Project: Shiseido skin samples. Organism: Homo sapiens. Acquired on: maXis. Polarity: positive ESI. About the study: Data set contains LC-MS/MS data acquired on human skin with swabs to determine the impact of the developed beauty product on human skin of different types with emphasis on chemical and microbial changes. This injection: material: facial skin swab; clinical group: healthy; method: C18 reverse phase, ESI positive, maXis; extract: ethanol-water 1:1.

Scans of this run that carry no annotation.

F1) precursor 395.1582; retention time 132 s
395.164:100 263.082:20 219.057:15 344.966:6 298.330:6 349.868:6 307.104:6 351.133:6 323.051:6 393.182:5 242.861:5 308.109:5 370.139:4 347.190:4 252.943:4 365.071:4 239.056:4 349.020:4

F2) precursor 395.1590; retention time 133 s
395.160:100 351.128:9 393.175:7 329.991:6 198.079:6 309.868:6 189.043:4 212.125:4 175.039:4 314.830:4 370.220:4 270.977:4 219.058:3 156.110:3 277.081:3 263.082:3 393.234:3 246.137:3

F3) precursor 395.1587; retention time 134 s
364.661:100 339.044:99 307.100:96 215.139:90 130.083:89 161.088:75 219.051:74 261.154:69 352.176:68 351.154:66 309.173:62 261.109:61 224.944:58 348.005:58 378.161:51 247.144:50 305.035:44 291.945:42

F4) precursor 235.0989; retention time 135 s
235.099:100 213.082:16 182.071:11 219.054:11 204.086:10 191.071:8 225.065:7 145.023:7 154.060:6 208.041:6 189.042:5 198.082:5 177.087:5 192.051:5 171.000:4 207.054:4 171.035:4 211.952:4

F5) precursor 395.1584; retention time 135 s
395.158:100 220.052:28 392.720:26 393.188:25 140.079:24 377.324:22 352.128:20 262.139:19 307.105:17 361.877:17 163.084:16 308.106:15 326.719:15 392.984:15 374.016:14 393.155:14 366.200:14 317.105:11

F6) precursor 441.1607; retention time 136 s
395.159:100 396.163:34 307.101:12 251.079:12 439.194:10 237.058:10 263.070:8 355.079:8 106.048:8 438.666:8 312.140:7 195.096:7 380.455:7 388.895:7 420.351:7 208.059:7 376.371:7 207.054:6

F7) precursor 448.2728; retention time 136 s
431.251:100 379.197:83 401.178:63 432.251:22 446.229:19 129.104:18 428.885:17 393.875:17 278.959:16 193.034:14 303.834:14 251.153:12 207.121:12 266.052:11 370.994:11 379.113:11 237.132:11 239.145:11

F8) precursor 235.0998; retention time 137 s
235.099:100 182.070:51 160.059:24 204.085:22 167.065:13 203.995:13 191.941:11 213.086:8 219.058:7 219.072:7 189.961:6 145.019:6 175.026:2

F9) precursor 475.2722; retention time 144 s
475.276:100 101.062:17 207.123:16 269.155:15 245.876:13 392.217:12 181.117:11 448.995:11 224.945:11 439.181:11 133.085:10 419.803:10 263.150:10 351.207:10 432.724:10 349.657:10 397.753:9 178.115:9

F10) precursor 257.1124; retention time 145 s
257.112:100 204.081:35 182.072:29 239.148:17 167.064:13 160.055:12 137.059:11 207.054:8 107.069:7 98.030:7 147.050:6 241.008:6 246.019:5 133.090:5 211.091:5 193.034:5 231.059:4 226.096:4

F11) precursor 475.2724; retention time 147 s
475.273:100 145.085:35 371.228:21 263.142:16 191.045:15 89.053:13 107.060:13 101.061:12 89.069:12 262.910:12 163.098:12 369.263:11 189.128:10 213.149:10 346.003:10 351.164:9 269.156:9 330.096:8

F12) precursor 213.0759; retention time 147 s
213.073:100 138.031:51 205.016:41 159.057:27 195.120:25 172.964:20 182.061:20 176.978:20 204.073:20 160.047:19 179.006:19 191.064:19 168.139:18 95.086:17 149.012:16 147.034:14 116.960:12 204.005:12

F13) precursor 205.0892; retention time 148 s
205.090:100 183.077:27 161.064:15 139.050:3 189.042:2 163.026:2 152.059:1 184.075:1 126.044:1 174.070:1 145.017:1 196.082:1

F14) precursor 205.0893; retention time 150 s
205.090:100 183.077:33 161.065:28 189.038:18 185.971:12 152.061:10 148.052:10 168.928:9 187.048:6 145.019:3 160.833:2

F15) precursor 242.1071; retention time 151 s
242.108:100 167.063:37 152.059:11 189.072:9 145.050:9 157.919:5 158.092:5 195.017:5 223.054:5 108.958:4 154.052:4 217.036:4 207.054:4 232.083:4 163.036:3

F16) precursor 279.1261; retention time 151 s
279.127:100 204.082:31 86.097:13 233.099:9 248.118:8 160.058:8 167.067:7 211.088:7 226.093:6 257.119:5 189.075:5 171.030:5 125.129:5 182.064:5 242.907:5 176.019:4 250.030:4 173.060:4

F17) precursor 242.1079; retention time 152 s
242.109:100 167.061:47 223.936:12 189.079:11 220.120:10 232.945:10 208.052:10 212.045:10 163.026:9 233.073:7 185.031:6 127.037:6 143.104:6

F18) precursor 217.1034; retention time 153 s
217.103:100 97.987:5 116.001:5 201.009:5 211.042:4 157.085:4 153.088:4 189.073:3 176.967:3

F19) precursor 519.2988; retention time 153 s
519.300:100 507.494:33 177.110:28 371.047:14 287.325:14 377.201:13 507.995:12 446.711:12 107.048:12 211.174:12 508.455:11 133.088:11 175.059:10 251.076:10 233.130:9 476.295:9 431.212:9 422.137:9

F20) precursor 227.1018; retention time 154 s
227.103:100 205.090:29 183.076:12 161.063:8 189.042:6 207.053:5 196.080:3 139.052:2 206.090:2 218.091:2 207.087:1 152.059:1 175.072:1

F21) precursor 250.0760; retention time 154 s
250.074:100 182.994:83 202.065:32 137.025:30 107.053:30 193.060:27 139.041:27 184.059:26 115.039:26 158.997:23 191.096:22 237.017:18 201.009:17 188.968:17 119.017:16 219.015:16 231.994:16 207.016:16

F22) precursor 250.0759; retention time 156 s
250.073:100 128.020:31 234.020:27 107.046:26 184.969:25 186.073:22 232.966:21 183.085:19 184.130:19 170.123:18 212.091:17 86.870:15 231.120:14 137.002:11 214.914:9 187.030:4 120.117:4 227.959:3

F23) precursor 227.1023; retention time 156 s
227.103:100 205.089:32 113.020:6 174.073:6 189.041:5 163.099:4 184.014:4 161.061:3 153.092:3 206.987:3 177.055:3 135.114:3 207.032:3 137.008:3 207.081:3 208.954:2 187.026:2 146.017:2

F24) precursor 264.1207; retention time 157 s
264.121:100 242.108:24 189.078:22 167.067:13 129.051:9 207.048:9 163.021:8 171.083:6 158.124:6 195.103:5 196.087:5 189.046:5 233.063:5 237.049:5 95.084:5 152.060:5 250.097:4 145.011:4

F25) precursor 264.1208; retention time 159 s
264.121:100 189.075:63 152.061:30 262.137:29 230.927:27 179.109:25 145.052:23 161.062:21 167.063:21 189.040:21 251.079:21 98.974:20 158.084:20 248.942:19 181.054:19 111.077:18 175.091:18 139.055:18

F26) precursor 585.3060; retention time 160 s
585.307:100 343.104:10 487.718:9 375.818:8 583.283:8 484.940:7 413.147:7 339.919:7 551.298:7 215.147:6 437.240:6 440.231:6 414.308:6 481.723:6 579.315:6 351.829:5 237.092:5 331.161:5

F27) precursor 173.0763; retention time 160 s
173.077:100 156.969:16 157.096:14 143.106:14 150.017:12

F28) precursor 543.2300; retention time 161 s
497.229:100 498.232:16 277.095:12 233.069:10 321.117:7 251.086:5 499.237:5 453.200:4 303.114:4 278.095:3

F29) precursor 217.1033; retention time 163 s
217.103:100 173.080:16 168.085:7 171.047:5 209.064:5 111.041:5 158.084:4 198.057:4 188.971:3 210.044:3 201.066:3 157.081:3 174.077:2 112.987:1

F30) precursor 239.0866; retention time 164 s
239.090:100 235.087:5 174.022:4 203.084:4 167.101:4 196.963:3 220.061:3 219.095:2 222.030:2 231.077:2 209.064:1 180.992:1

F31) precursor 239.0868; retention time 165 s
239.090:100 163.025:7 223.121:6 133.090:5 174.071:5 195.123:4 206.935:4 92.047:4 89.057:1 209.969:1

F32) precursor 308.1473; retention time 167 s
308.150:100 145.050:17 286.137:14 306.159:10 207.048:10 237.063:10 264.116:9 193.055:8 117.090:8 266.094:8 219.056:8 285.901:7 171.143:7 209.068:7 227.020:7 203.067:7 300.124:6 151.094:6

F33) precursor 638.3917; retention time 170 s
638.397:100 621.369:41 133.086:22 622.373:13 177.112:10 189.113:6 623.366:4 145.087:4 233.139:4 332.865:4 239.157:3 89.063:3 134.088:3 471.274:3 553.760:3 344.864:3 572.209:2 101.060:2

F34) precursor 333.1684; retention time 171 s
333.169:100 331.161:10 330.663:8 230.090:6 137.128:5 224.069:5 167.066:5 177.056:5 150.056:5 312.923:4 129.051:4 235.051:4 160.132:4 323.162:4 111.043:4 174.026:4 276.905:4 219.078:3

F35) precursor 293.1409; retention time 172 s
293.142:100 271.129:20 233.070:7 249.115:5 277.093:5 251.079:4 189.041:3 207.055:3 205.090:2 240.112:2 227.100:2 133.087:2 157.085:2 174.075:2 183.077:2 196.089:2 285.160:1 218.100:1

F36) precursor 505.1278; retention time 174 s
453.250:100 190.094:86 443.168:57 189.088:49 503.223:48 479.285:48 315.848:44 297.117:42 428.115:40 316.125:39 370.879:36 191.060:34 498.983:34 147.044:34 255.051:33 455.252:33 177.108:32 253.108:32

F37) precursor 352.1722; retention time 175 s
352.175:100 330.165:13 331.172:6 308.150:5 120.082:5 133.091:5 295.979:4 95.085:4 167.065:4 160.077:4 261.126:4 322.674:4 269.145:4 330.663:4 349.180:4 344.116:3 343.172:3 214.968:3

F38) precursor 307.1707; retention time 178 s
89.062:100 305.162:89 133.084:81 246.963:66 217.107:63 251.980:62 232.128:58 233.124:58 221.140:52 289.909:51 267.091:51 298.890:47 202.108:44 235.039:44 134.087:41 191.059:39 270.123:39 305.204:39

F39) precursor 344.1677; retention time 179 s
254.138:100 137.057:32 344.172:23 326.157:18 95.085:10 163.072:8 255.139:8 256.145:7 114.053:6 327.173:6 263.110:6 181.066:5 151.072:5 233.101:5 212.919:5 147.054:5 175.074:5 133.071:5

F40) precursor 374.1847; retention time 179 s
374.189:100 349.183:11 89.057:8 361.210:6 286.067:5 289.092:5 166.091:5 345.222:5 344.189:4 101.058:4 330.672:4 133.090:4 226.127:4 358.349:4 216.117:4 129.055:4 355.698:4 163.131:3

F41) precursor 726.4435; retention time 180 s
709.418:100 710.439:65 265.153:49 101.059:46 222.142:40 479.384:40 587.640:39 624.808:39 711.437:39 526.029:35 177.109:34 235.112:34 654.054:33 120.081:33 396.436:33 401.144:33 405.933:32 537.221:29

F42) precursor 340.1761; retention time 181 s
340.177:100 133.088:4 338.166:4 89.060:2 338.672:2 90.066:2 263.121:1 161.059:1 338.103:1 272.980:1 283.185:1 177.112:1 219.076:1 240.084:1 229.100:1 221.150:1 115.041:1 330.858:1

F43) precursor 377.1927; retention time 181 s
217.136:100 101.060:79 374.707:64 320.886:61 190.096:60 261.037:56 273.845:53 340.680:52 242.190:51 189.038:50 331.148:50 359.235:50 282.133:49 227.038:48 370.421:48 219.155:43 284.109:42 177.112:42

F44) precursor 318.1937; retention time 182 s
133.086:100 89.061:84 177.111:77 297.100:45 267.083:26 240.081:22 283.167:22 155.097:21 221.134:19 306.097:17 178.118:17 146.081:14 315.103:14 298.100:13 316.117:13 107.070:12 167.077:12 200.055:12

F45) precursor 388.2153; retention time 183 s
349.185:100 177.112:79 133.089:74 352.887:69 261.134:69 291.160:55 134.088:53 237.152:44 89.065:43 236.144:42 238.131:41 222.003:40 271.116:39 304.107:39 101.060:37 225.047:35 221.186:34 388.214:34

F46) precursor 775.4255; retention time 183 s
775.427:100 595.182:2 771.479:2 623.994:2 277.134:2 551.961:2 377.217:2 373.043:2 570.431:2 762.919:2 649.327:2 586.917:2 737.383:2 547.206:2 692.250:2 450.690:2 133.084:2 157.084:2

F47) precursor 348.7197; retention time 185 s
133.085:100 89.060:69 177.112:62 221.136:18 283.175:12 188.099:12 199.124:12 340.213:9 195.121:8 327.201:7 265.162:7 166.088:7 178.115:5 144.077:4 175.098:4 87.042:4 177.147:4 217.089:4

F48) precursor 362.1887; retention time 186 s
362.191:100 360.183:9 245.066:6 221.138:4 360.687:4 89.058:3 133.087:3 107.070:2 263.075:2 359.685:2 209.048:2 325.991:2 351.196:2 218.107:2 253.925:2 151.099:1 283.174:1 132.079:1

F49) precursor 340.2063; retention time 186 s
133.084:100 89.058:78 177.110:69 155.100:22 265.166:22 131.072:17 90.064:15 338.165:15 190.116:14 221.132:14 142.091:13 201.029:12 327.203:11 178.108:11 305.084:10 118.085:9 194.109:9 324.085:9

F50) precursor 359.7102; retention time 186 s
240.116:100 210.113:77 133.082:70 263.077:67 245.064:57 351.202:56 239.148:43 280.939:36 233.069:36 337.162:34 218.098:30 303.111:29 337.658:29 342.984:29 212.036:28 218.900:28 283.168:26 107.066:26

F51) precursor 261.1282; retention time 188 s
261.130:100 237.162:6 218.107:5 207.067:5 161.061:4 222.068:4 231.076:4 173.093:4 209.072:4 251.081:3 177.037:3 255.060:3 144.063:3 171.115:3 245.066:3 259.083:3 233.069:2 189.059:2

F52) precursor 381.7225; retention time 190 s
89.063:100 133.090:88 373.209:82 262.124:72 205.095:46 196.083:45 362.907:43 177.112:42 189.097:40 218.091:34 107.074:34 318.850:34 330.996:34 279.137:33 260.073:32 290.090:30 181.050:29 194.064:29

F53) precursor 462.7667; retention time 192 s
133.084:100 454.259:92 251.074:43 440.229:41 449.231:35 177.112:34 437.232:29 349.183:26 440.731:24 405.203:21 87.042:20 263.076:20 89.059:19 217.102:18 454.756:18 178.116:18 455.259:18 299.150:16

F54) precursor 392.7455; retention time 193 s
133.086:100 177.111:96 89.060:37 221.143:25 175.095:18 384.734:18 232.128:14 304.992:12 283.166:12 265.161:11 384.243:10 120.076:9 254.139:9 391.170:9 272.015:9 90.064:9 155.098:9 338.100:9

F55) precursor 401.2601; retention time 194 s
89.059:100 133.085:83 177.110:60 210.118:50 381.191:42 353.094:23 358.859:21 232.128:20 399.352:19 349.159:19 387.077:18 201.074:16 284.128:16 383.135:16 251.070:16 393.689:15 107.075:15 233.067:15

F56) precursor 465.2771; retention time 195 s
133.085:100 444.196:69 428.232:49 89.058:36 177.110:32 204.068:31 277.098:24 117.094:23 118.082:23 189.112:22 251.143:20 410.834:20 164.098:19 145.084:19 391.041:17 258.162:16 349.051:16 383.153:16

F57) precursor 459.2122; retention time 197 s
436.215:100 425.227:40 436.710:36 196.082:27 437.216:24 189.041:23 251.082:19 207.064:19 277.094:18 145.020:18 409.178:15 163.027:13 175.094:11 348.164:11 459.216:11 457.309:11 302.347:11 414.225:10

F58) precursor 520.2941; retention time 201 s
177.159:100 89.083:92 118.116:77 133.122:72 349.272:54 499.126:47 499.363:46 496.345:45 486.345:41 151.151:40 302.226:38 322.661:37 229.981:35 252.095:35 369.079:35 393.311:34 405.958:33 151.137:32

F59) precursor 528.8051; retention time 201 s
133.122:100 177.157:81 195.169:46 221.199:38 415.360:36 219.181:25 89.084:24 131.104:22 521.432:22 519.284:22 185.131:22 87.068:19 283.247:19 204.143:19 307.341:18 469.380:18 481.843:18 197.129:17

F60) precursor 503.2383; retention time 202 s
480.364:100 480.872:31 481.362:26 472.384:21 469.871:18 469.376:18 277.165:16 133.122:14 436.324:13 251.148:12 458.354:11 414.303:9 233.128:9 470.389:9 284.211:7 111.071:7 285.714:7 248.200:7

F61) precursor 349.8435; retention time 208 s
177.110:100 133.085:62 89.060:59 283.177:20 262.124:20 239.150:19 155.101:18 265.163:17 178.116:14 233.787:13 221.143:11 303.003:11 327.207:11 102.067:11 131.066:10 283.148:10 284.137:10 215.924:9

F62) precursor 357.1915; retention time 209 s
89.060:100 133.085:44 175.083:33 174.071:25 283.174:20 207.053:18 277.100:17 233.064:16 306.148:15 262.129:14 131.060:13 263.111:13 109.029:13 273.121:13 218.097:13 249.112:13 189.042:12 152.065:12

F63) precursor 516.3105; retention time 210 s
133.085:100 177.111:76 89.059:47 221.137:28 265.163:20 107.073:18 175.094:14 501.335:12 90.067:12 283.171:12 292.903:12 111.071:11 199.128:10 178.110:10 503.261:10 385.665:9 513.839:9 302.908:9

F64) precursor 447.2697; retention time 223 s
133.085:100 177.114:53 89.061:52 221.137:30 283.179:15 131.072:14 239.147:13 175.095:12 102.066:12 371.229:10 87.047:10 327.200:9 134.092:9 90.064:9 436.890:8 365.687:8 219.117:7 265.156:7

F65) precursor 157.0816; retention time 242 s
157.084:100 115.969:12 95.084:8 133.978:7

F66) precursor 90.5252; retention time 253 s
88.022:100 79.615:39

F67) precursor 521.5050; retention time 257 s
507.502:100 498.489:51 277.096:40 89.060:39 498.994:35 251.078:31 502.797:31 516.416:28 152.054:27 174.071:25 481.256:23 516.499:23 246.919:22 218.083:22 284.140:22 506.835:21 206.996:21 177.112:21

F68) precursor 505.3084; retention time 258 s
133.085:100 89.060:99 103.074:43 101.060:38 147.103:36 191.126:32 371.225:30 453.196:30 177.111:30 374.289:29 479.963:28 498.998:26 217.124:25 221.131:25 199.119:24 472.366:24 488.341:24 483.254:24

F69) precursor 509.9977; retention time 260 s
507.497:100 498.490:48 507.289:17 506.701:16 89.061:16 507.321:16 507.992:14 314.852:14 451.481:13 177.112:13 498.991:12 486.273:12 493.234:12 450.765:12 221.133:11 177.988:11 293.133:11 349.186:10

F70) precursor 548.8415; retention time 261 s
103.074:100 133.085:97 89.062:56 177.112:41 191.126:40 450.655:32 164.112:31 475.930:30 147.100:29 415.253:29 117.101:28 355.241:27 429.334:26 526.999:26 323.844:25 134.091:25 190.128:24 199.119:24

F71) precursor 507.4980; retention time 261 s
507.503:100 505.261:87 505.330:62 233.074:57 111.084:37 371.799:36 177.108:36 412.493:35 103.077:31 207.058:30 315.849:29 280.143:29 377.895:29 442.882:27 410.846:26 489.290:26 221.134:26 276.147:25

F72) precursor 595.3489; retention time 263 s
595.346:100 161.118:45 147.099:38 133.083:34 593.375:32 563.411:28 592.883:24 213.050:23 177.110:23 349.898:23 582.006:23 562.788:23 217.118:23 348.827:23 304.192:22 263.182:21 254.077:21 206.128:20

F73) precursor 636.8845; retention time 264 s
103.076:100 133.087:59 177.112:54 147.103:51 634.418:45 221.140:39 368.091:39 467.802:33 541.767:30 551.214:29 257.060:29 634.354:27 209.085:25 175.106:25 297.193:25 239.149:25 543.504:25 335.061:24

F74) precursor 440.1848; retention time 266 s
440.189:100 431.183:17 367.021:16 232.995:12 265.160:9 435.331:9 369.239:8 399.676:8 357.236:8 103.073:7 370.202:7 436.880:7 261.186:7 177.001:7 187.992:7 95.087:7 153.053:7 311.027:7
